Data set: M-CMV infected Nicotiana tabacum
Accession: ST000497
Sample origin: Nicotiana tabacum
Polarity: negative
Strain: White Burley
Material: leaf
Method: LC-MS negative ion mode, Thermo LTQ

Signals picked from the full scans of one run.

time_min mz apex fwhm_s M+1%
5.38 918.9 1.4e3 2 -
5.38 586.5 6.4e3 2 -
5.38 481.5 6.0e3 2 -
5.38 700.6 5.4e3 3 -
5.38 587.4 4.5e3 2 -
5.38 352.4 4.4e3 3 -
5.38 601.5 4.1e3 2 -
5.38 573.3 4.0e3 6 -
5.38 871.3 3.6e3 2 -
5.38 783.6 3.5e3 2 -
5.38 745.5 3.0e3 5 -
5.38 292.7 3.0e3 4 -
5.38 338.5 2.8e3 2 -
5.38 535.4 2.7e3 4 -
5.38 972.5 2.6e3 6 -
5.38 926.4 1.9e3 2 -
5.39 527.5 6.5e3 2 -
5.39 420.5 5.7e3 2 -
5.39 449.5 5.1e3 2 42
5.39 648.6 4.4e3 2 -
5.39 550.6 4.3e3 3 -
5.39 659.1 3.9e3 8 -
5.39 872.3 3.7e3 12 -
5.39 733.7 2.9e3 4 -
5.39 553.5 2.9e3 3 -
5.39 380.4 1.7e3 3 -
5.40 739.6 5.6e3 2 -
5.40 473.5 5.3e3 2 -
5.40 639.5 3.3e3 12 -
5.40 652.7 3.1e3 2 -
5.40 533.5 2.9e3 4 -
5.40 730.7 2.4e3 4 -
5.40 804.5 2.3e3 9 -
5.40 489.4 1.9e3 16 -
5.40 88.0 1.8e3 7 -
5.40 886.1 5.4e3 2 -
5.40 785.5 5.2e3 2 -
5.40 691.5 4.4e3 7 -
5.40 666.8 3.4e3 2 -
5.40 755.5 3.4e3 7 -
